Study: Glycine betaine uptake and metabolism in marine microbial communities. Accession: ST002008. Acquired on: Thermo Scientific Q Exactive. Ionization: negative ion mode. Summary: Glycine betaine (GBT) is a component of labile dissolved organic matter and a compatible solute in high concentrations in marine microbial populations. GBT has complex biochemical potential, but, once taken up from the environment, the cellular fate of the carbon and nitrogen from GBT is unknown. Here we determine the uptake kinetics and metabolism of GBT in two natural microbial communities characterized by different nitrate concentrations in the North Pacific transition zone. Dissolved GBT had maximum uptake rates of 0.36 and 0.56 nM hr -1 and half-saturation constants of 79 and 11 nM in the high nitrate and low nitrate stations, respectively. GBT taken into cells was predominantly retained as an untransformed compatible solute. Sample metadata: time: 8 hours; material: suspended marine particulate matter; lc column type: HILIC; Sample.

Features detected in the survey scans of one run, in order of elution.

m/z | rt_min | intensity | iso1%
100.0029 | 0.12 | 2.4e5 | -
67.0290 | 0.12 | 2.1e5 | -
87.0188 | 0.12 | 2.0e5 | -
101.0345 | 0.12 | 1.9e5 | -
144.9745 | 0.12 | 1.8e5 | -
165.0186 | 0.12 | 1.8e5 | -
198.0781 | 0.12 | 1.7e5 | -
269.2489 | 0.12 | 1.6e5 | -
85.0032 | 0.12 | 1.4e5 | -
129.0548 | 0.12 | 1.3e5 | -
198.0227 | 0.12 | 9.4e4 | -
171.1021 | 0.12 | 9.1e4 | -
61.9911 | 0.13 | 3.6e5 | -
97.0283 | 0.13 | 1.0e5 | -
89.0232 | 0.13 | 9.6e4 | -
172.0067 | 0.13 | 8.2e4 | -
114.9352 | 0.15 | 6.7e5 | -
135.9442 | 0.15 | 6.6e5 | -
228.0697 | 0.15 | 3.7e5 | -
61.0268 | 0.15 | 2.1e5 | -
228.0810 | 0.15 | 1.9e5 | -
227.0576 | 0.15 | 1.4e5 | -
244.9855 | 0.15 | 1.0e5 | -
201.9058 | 0.16 | 1.7e5 | -
216.0888 | 0.16 | 1.5e5 | -
156.9202 | 0.16 | 1.1e5 | -
115.0753 | 0.18 | 4.8e5 | -
116.9334 | 0.19 | 3.6e5 | -
141.0004 | 0.22 | 4.0e5 | -
100.0393 | 0.22 | 3.3e5 | -
205.1594 | 0.22 | 2.7e5 | -
162.9593 | 0.22 | 2.1e5 | -
117.0910 | 0.22 | 1.4e5 | -
171.0668 | 0.24 | 4.6e5 | -
135.0666 | 0.24 | 3.0e5 | -
283.6373 | 0.24 | 1.7e5 | -
60.8696 | 0.25 | 6.8e5 | -
128.0343 | 0.25 | 1.7e5 | -
135.8938 | 0.25 | 1.4e5 | -
95.0239 | 0.27 | 6.5e5 | -
124.0506 | 0.27 | 6.3e5 | -
111.0553 | 0.27 | 6.1e5 | -
122.0349 | 0.27 | 5.7e5 | -
99.0188 | 0.27 | 5.0e5 | -
175.0618 | 0.27 | 4.1e5 | -
96.0556 | 0.27 | 3.6e5 | -
116.0243 | 0.27 | 3.4e5 | -
61.0030 | 0.27 | 2.6e5 | -
161.0825 | 0.27 | 2.4e5 | -
188.9390 | 0.27 | 2.0e5 | -
137.0348 | 0.27 | 1.9e5 | -
113.0345 | 0.27 | 1.6e5 | -
127.0502 | 0.27 | 1.6e5 | -
61.0271 | 0.29 | 3.3e5 | -
146.0238 | 0.32 | 1.4e5 | -
294.9037 | 0.33 | 1.0e5 | -
228.9317 | 0.35 | 1.7e5 | -
124.0506 | 0.37 | 6.3e5 | -
147.0668 | 0.37 | 5.7e5 | -
122.0349 | 0.37 | 5.1e5 | -
95.0240 | 0.37 | 4.7e5 | -
123.0666 | 0.37 | 3.1e5 | -
108.0556 | 0.37 | 2.8e5 | -
160.0621 | 0.37 | 2.8e5 | -
121.0396 | 0.37 | 2.4e5 | -
186.0780 | 0.38 | 6.7e5 | -
159.0668 | 0.38 | 6.1e5 | -
134.0351 | 0.38 | 5.3e5 | -
172.0622 | 0.38 | 4.4e5 | -
225.0892 | 0.38 | 4.2e5 | -
177.0775 | 0.38 | 4.2e5 | -
198.0781 | 0.38 | 4.0e5 | -
162.0665 | 0.38 | 3.8e5 | -
175.0619 | 0.38 | 3.7e5 | -
173.0826 | 0.38 | 3.5e5 | -
146.0715 | 0.38 | 3.4e5 | -
189.0776 | 0.38 | 2.9e5 | -
187.0618 | 0.38 | 2.8e5 | -
190.0730 | 0.38 | 2.7e5 | -
173.0461 | 0.38 | 1.7e5 | -
164.0822 | 0.38 | 1.6e5 | -
214.0811 | 0.43 | 4.0e5 | -
228.0622 | 0.43 | 2.3e5 | -
154.0866 | 0.46 | 1.1e5 | -
228.0572 | 0.48 | 1.9e5 | -
61.0024 | 0.50 | 4.7e5 | -
60.9573 | 0.50 | 2.2e5 | -
195.9054 | 0.50 | 1.6e5 | -
135.8938 | 0.50 | 1.4e5 | -
76.9688 | 0.51 | 1.4e5 | -
178.9023 | 0.56 | 2.8e5 | -
102.0549 | 0.56 | 1.4e5 | -
164.0345 | 0.56 | 1.3e5 | -
60.8696 | 0.58 | 6.0e5 | -
92.0243 | 0.58 | 4.0e5 | -
136.0506 | 0.58 | 3.7e5 | -
281.2489 | 0.58 | 1.3e5 | -
82.0399 | 0.59 | 5.6e5 | -
115.0025 | 0.61 | 1.3e5 | -
117.0910 | 0.61 | 1.1e5 | -
128.0343 | 0.62 | 1.2e5 | -
228.0486 | 0.64 | 1.9e5 | -
283.6373 | 0.66 | 9.1e4 | -
61.0360 | 0.67 | 3.2e5 | -
311.1692 | 0.67 | 1.9e5 | -
129.0547 | 0.67 | 9.7e4 | -
120.0557 | 0.70 | 6.4e5 | -
145.0510 | 0.70 | 6.0e5 | -
121.0509 | 0.70 | 5.7e5 | -
171.0668 | 0.70 | 5.3e5 | -
130.0400 | 0.70 | 5.1e5 | -
118.0400 | 0.70 | 4.7e5 | -
131.0353 | 0.70 | 4.7e5 | -
133.0510 | 0.70 | 3.8e5 | -
96.0556 | 0.70 | 2.6e5 | -
149.0460 | 0.70 | 1.9e5 | -
146.0715 | 0.70 | 1.8e5 | -
138.0662 | 0.70 | 1.7e5 | -
61.0101 | 0.72 | 1.9e5 | -
108.0555 | 0.74 | 1.0e5 | -
60.8696 | 0.77 | 6.3e5 | -
188.9388 | 0.78 | 1.5e5 | -
239.1400 | 0.81 | 1.5e5 | -
146.0239 | 0.81 | 1.1e5 | -
61.0166 | 0.83 | 4.6e5 | -
60.9666 | 0.85 | 6.2e5 | -
228.0391 | 0.85 | 2.3e5 | -
336.3274 | 0.85 | 1.3e5 | -
194.9054 | 0.86 | 6.4e5 | -
311.1690 | 0.86 | 1.4e5 | -
143.9148 | 0.86 | 1.1e5 | -
60.9566 | 0.88 | 3.4e5 | -
146.9650 | 0.88 | 9.7e4 | -
216.8535 | 0.89 | 2.6e5 | -
72.9919 | 0.89 | 1.3e5 | -
97.0396 | 0.89 | 1.1e5 | -
114.0185 | 0.91 | 1.4e5 | -
164.0345 | 0.91 | 1.3e5 | -
228.0341 | 0.92 | 2.2e5 | -
63.9995 | 0.96 | 1.8e5 | -
61.0044 | 0.97 | 3.1e5 | -
92.0242 | 1.00 | 4.7e5 | -
110.0348 | 1.00 | 2.4e5 | -
96.9590 | 1.00 | 7.8e4 | -
154.0866 | 1.02 | 1.5e5 | -
60.8695 | 1.03 | 6.2e5 | -
214.0807 | 1.03 | 2.3e5 | -
281.2490 | 1.03 | 1.1e5 | -
145.0510 | 1.05 | 5.0e5 | -
228.0298 | 1.05 | 1.9e5 | -
60.8696 | 1.07 | 6.6e5 | -
121.0509 | 1.07 | 6.4e5 | -
130.0401 | 1.07 | 5.9e5 | -
120.0556 | 1.07 | 5.8e5 | -
171.0669 | 1.07 | 4.4e5 | -
118.0400 | 1.07 | 3.5e5 | -
157.0512 | 1.07 | 3.5e5 | -
117.0183 | 1.08 | 1.1e5 | -
165.0187 | 1.10 | 1.1e5 | -
143.9147 | 1.10 | 1.1e5 | -
227.2016 | 1.11 | 1.3e5 | -
87.0076 | 1.11 | 1.2e5 | -
173.0824 | 1.13 | 2.1e5 | -
76.9688 | 1.14 | 2.1e5 | -
228.0266 | 1.14 | 1.7e5 | -
146.9651 | 1.14 | 9.5e4 | -
61.0274 | 1.16 | 2.5e5 | -
61.9983 | 1.19 | 1.9e5 | -
256.8465 | 1.19 | 1.4e5 | -
60.9668 | 1.21 | 6.8e5 | -
60.9779 | 1.21 | 1.8e5 | -
157.0512 | 1.22 | 2.7e5 | -
162.0666 | 1.22 | 2.0e5 | -
96.0556 | 1.22 | 1.5e5 | -
89.0232 | 1.24 | 1.2e5 | -
228.0215 | 1.25 | 1.6e5 | -
325.1846 | 1.27 | 1.1e5 | -
61.0269 | 1.32 | 3.4e5 | -
92.0494 | 1.32 | 1.5e5 | -
115.0025 | 1.32 | 9.4e4 | -
228.9318 | 1.33 | 1.5e5 | -
102.0549 | 1.35 | 1.5e5 | -
115.0390 | 1.35 | 1.2e5 | -
68.0130 | 1.36 | 4.2e5 | -
82.0286 | 1.36 | 4.2e5 | -
99.0188 | 1.36 | 2.6e5 | -
114.0185 | 1.36 | 2.0e5 | -
130.0401 | 1.38 | 6.9e5 | -
131.0353 | 1.38 | 6.8e5 | -
65.0133 | 1.38 | 6.7e5 | -
136.0506 | 1.38 | 6.1e5 | -
186.0780 | 1.38 | 6.0e5 | -
133.0510 | 1.38 | 5.9e5 | -
105.0447 | 1.38 | 5.9e5 | -
118.0400 | 1.38 | 5.8e5 | -
148.0507 | 1.38 | 5.4e5 | -
171.0668 | 1.38 | 4.9e5 | -
147.0667 | 1.38 | 4.6e5 | -
111.0553 | 1.38 | 3.7e5 | -
150.0665 | 1.38 | 3.7e5 | -
134.0349 | 1.38 | 3.6e5 | -
124.0506 | 1.38 | 3.5e5 | -
110.0348 | 1.38 | 3.3e5 | -
122.0349 | 1.38 | 3.2e5 | -
177.0775 | 1.38 | 2.8e5 | -
228.0146 | 1.38 | 2.1e5 | -
96.0080 | 1.38 | 1.5e5 | -
311.1688 | 1.39 | 1.5e5 | -
118.9317 | 1.39 | 1.3e5 | -
164.0345 | 1.41 | 1.7e5 | -
244.8748 | 1.41 | 1.6e5 | -
188.9388 | 1.41 | 1.4e5 | -
154.0866 | 1.41 | 1.1e5 | -
60.8696 | 1.43 | 6.8e5 | -
336.3277 | 1.43 | 1.8e5 | -
117.0183 | 1.43 | 1.3e5 | -
195.9054 | 1.43 | 1.0e5 | -
60.9786 | 1.44 | 2.8e5 | -
60.9798 | 1.44 | 2.5e5 | -
227.2014 | 1.44 | 1.5e5 | -
61.0046 | 1.52 | 3.4e5 | -
325.1842 | 1.52 | 1.1e5 | -
132.0557 | 1.54 | 6.3e5 | -
82.0286 | 1.54 | 4.7e5 | -
60.9781 | 1.54 | 2.5e5 | -
146.9651 | 1.55 | 1.2e5 | -
61.0105 | 1.57 | 1.7e5 | -
61.0168 | 1.58 | 5.2e5 | -
60.9731 | 1.58 | 1.5e5 | -
157.0511 | 1.63 | 6.7e5 | -
118.0400 | 1.63 | 6.4e5 | -
134.0350 | 1.63 | 5.4e5 | -
133.0397 | 1.63 | 1.6e5 | -
228.0104 | 1.65 | 1.9e5 | -
136.0506 | 1.66 | 6.6e5 | -
150.0664 | 1.66 | 5.4e5 | -
159.0668 | 1.66 | 4.7e5 | -
123.0554 | 1.66 | 4.7e5 | -
175.0619 | 1.66 | 4.1e5 | -
177.0775 | 1.66 | 3.7e5 | -
173.0826 | 1.66 | 3.5e5 | -
202.0730 | 1.66 | 3.2e5 | -
122.0349 | 1.66 | 3.2e5 | -
134.0714 | 1.66 | 3.1e5 | -
121.0396 | 1.66 | 2.5e5 | -
149.0460 | 1.66 | 2.2e5 | -
108.0556 | 1.66 | 1.9e5 | -
174.0779 | 1.66 | 1.6e5 | -
111.0189 | 1.66 | 1.3e5 | -
122.9664 | 1.66 | 1.2e5 | -
133.0509 | 1.68 | 6.0e5 | -
81.0446 | 1.68 | 5.8e5 | -
163.0617 | 1.68 | 5.6e5 | -
82.0286 | 1.68 | 5.2e5 | -
68.0130 | 1.68 | 5.1e5 | -
148.0506 | 1.68 | 5.0e5 | -
111.0553 | 1.68 | 4.6e5 | -
147.0667 | 1.68 | 4.5e5 | -
96.0556 | 1.68 | 2.7e5 | -
123.0666 | 1.68 | 2.2e5 | -
138.0187 | 1.68 | 1.9e5 | -
116.0244 | 1.68 | 1.7e5 | -
137.0347 | 1.68 | 1.6e5 | -
90.0086 | 1.69 | 3.0e5 | -
61.0270 | 1.69 | 3.0e5 | -
135.0667 | 1.69 | 2.4e5 | -
162.0778 | 1.69 | 2.2e5 | -
119.0604 | 1.69 | 2.0e5 | -
161.0826 | 1.69 | 1.9e5 | -
187.0618 | 1.69 | 1.7e5 | -
184.0622 | 1.69 | 1.7e5 | -
185.0826 | 1.69 | 1.7e5 | -
216.0888 | 1.69 | 1.7e5 | -
317.1397 | 1.71 | 3.3e5 | -
311.1690 | 1.71 | 2.7e5 | -
154.0865 | 1.71 | 1.4e5 | -
188.9388 | 1.71 | 1.1e5 | -
184.9837 | 1.72 | 2.0e5 | -
239.1401 | 1.72 | 1.1e5 | -
162.0665 | 1.74 | 3.0e5 | -
297.1533 | 1.74 | 2.8e5 | -
172.0622 | 1.74 | 2.7e5 | -
201.0777 | 1.74 | 1.9e5 | -
61.0041 | 1.76 | 4.3e5 | -
60.8696 | 1.77 | 6.3e5 | -
88.0028 | 1.79 | 1.0e5 | -
325.1844 | 1.80 | 1.2e5 | -
100.0393 | 1.82 | 2.0e5 | -
60.9749 | 1.82 | 1.2e5 | -
228.0052 | 1.83 | 1.9e5 | -
277.1448 | 1.87 | 4.4e5 | -
76.9688 | 1.87 | 1.6e5 | -
228.9317 | 1.87 | 1.2e5 | -
118.9915 | 1.88 | 6.1e5 | -
247.1704 | 1.88 | 4.5e5 | -
227.2015 | 1.88 | 3.4e5 | -
289.1811 | 1.90 | 2.5e5 | -
229.1444 | 1.90 | 1.6e5 | -
63.9995 | 1.90 | 1.5e5 | -
245.9359 | 1.91 | 5.7e5 | -
165.9784 | 1.91 | 3.6e5 | -
293.1762 | 1.93 | 5.2e5 | 28
201.1493 | 1.93 | 2.2e5 | -
72.0079 | 1.93 | 1.4e5 | -
61.0168 | 1.94 | 5.3e5 | -
102.0549 | 1.94 | 1.1e5 | -
305.1761 | 1.96 | 2.0e5 | -
187.1335 | 1.98 | 3.3e5 | -
60.9571 | 1.98 | 2.8e5 | -
61.0043 | 1.98 | 2.8e5 | -
401.0881 | 1.98 | 1.6e5 | -
61.0268 | 1.99 | 3.5e5 | -
185.1542 | 1.99 | 2.8e5 | -
228.0010 | 1.99 | 2.1e5 | -
307.1918 | 1.99 | 1.6e5 | -
60.8696 | 2.01 | 6.8e5 | -
333.2076 | 2.01 | 1.9e5 | -
125.0346 | 2.01 | 1.8e5 | -
157.0512 | 2.02 | 6.9e5 | -
133.0510 | 2.02 | 6.8e5 | -
148.0507 | 2.02 | 6.5e5 | -
186.0780 | 2.02 | 6.3e5 | -
123.0553 | 2.02 | 6.3e5 | -
171.0669 | 2.02 | 6.3e5 | -
150.0665 | 2.02 | 6.2e5 | -
111.0553 | 2.02 | 6.1e5 | -
138.0663 | 2.02 | 6.1e5 | -
110.0348 | 2.02 | 5.8e5 | -
147.0668 | 2.02 | 5.7e5 | -
81.0446 | 2.02 | 5.3e5 | -
122.0349 | 2.02 | 4.9e5 | -
96.0556 | 2.02 | 4.8e5 | -
65.9973 | 2.02 | 4.7e5 | -
99.0188 | 2.02 | 4.7e5 | -
86.0236 | 2.02 | 4.6e5 | -
95.0240 | 2.02 | 4.4e5 | -
124.0506 | 2.02 | 4.2e5 | -
172.0623 | 2.02 | 4.0e5 | -
108.0192 | 2.02 | 3.6e5 | -
134.0715 | 2.02 | 3.3e5 | -
135.0666 | 2.02 | 3.2e5 | -
162.0665 | 2.02 | 3.2e5 | -
189.0776 | 2.02 | 3.1e5 | -
108.0556 | 2.02 | 3.1e5 | -
161.0825 | 2.02 | 2.8e5 | -
149.0459 | 2.02 | 2.8e5 | -
114.0186 | 2.02 | 2.2e5 | -
111.0189 | 2.02 | 2.0e5 | -
61.0104 | 2.02 | 1.7e5 | -
96.0079 | 2.02 | 1.3e5 | -
188.0933 | 2.02 | 1.2e5 | -
134.0350 | 2.04 | 6.0e5 | -
253.1447 | 2.04 | 2.8e5 | -
144.0558 | 2.04 | 2.2e5 | -
115.0390 | 2.04 | 1.2e5 | -
118.0400 | 2.05 | 5.9e5 | -
60.9567 | 2.05 | 3.1e5 | -
325.1845 | 2.05 | 1.2e5 | -
165.0402 | 2.12 | 1.9e5 | -
239.1401 | 2.12 | 1.3e5 | -
281.2488 | 2.12 | 1.1e5 | -
231.9742 | 2.13 | 5.6e5 | -
177.0914 | 2.13 | 5.0e5 | -
227.9951 | 2.13 | 2.1e5 | -
188.9388 | 2.13 | 1.4e5 | -
235.9846 | 2.15 | 1.6e5 | -
309.2076 | 2.18 | 1.2e5 | -
159.1019 | 2.20 | 3.1e5 | -
185.0273 | 2.20 | 2.3e5 | -
89.0417 | 2.21 | 1.6e5 | -
162.9594 | 2.21 | 1.5e5 | -
110.0348 | 2.21 | 1.1e5 | -
112.9845 | 2.23 | 5.1e5 | -
249.9703 | 2.23 | 3.0e5 | -
205.1230 | 2.23 | 1.2e5 | -
60.9786 | 2.24 | 2.8e5 | -
68.0130 | 2.24 | 2.5e5 | -
61.0035 | 2.24 | 1.9e5 | -
227.9997 | 2.26 | 1.5e5 | -
117.0182 | 2.27 | 1.3e5 | -
215.1649 | 2.29 | 1.8e5 | -
76.9688 | 2.29 | 1.5e5 | -
87.0077 | 2.29 | 1.2e5 | -
141.0911 | 2.30 | 1.2e5 | -
196.0976 | 2.30 | 1.0e5 | -
199.0066 | 2.32 | 1.9e5 | -
92.0494 | 2.32 | 1.6e5 | -
121.0509 | 2.34 | 6.9e5 | -
105.0447 | 2.34 | 6.8e5 | -
157.0512 | 2.34 | 6.1e5 | -
131.0353 | 2.34 | 6.0e5 | -
133.0510 | 2.34 | 5.8e5 | -
159.0668 | 2.34 | 4.3e5 | -
150.0664 | 2.34 | 3.6e5 | -
122.0349 | 2.34 | 2.4e5 | -
145.0862 | 2.35 | 4.5e5 | -
112.9362 | 2.35 | 1.2e5 | -
201.0224 | 2.37 | 2.1e5 | -
61.0092 | 2.37 | 1.9e5 | -
180.0329 | 2.38 | 2.2e5 | -
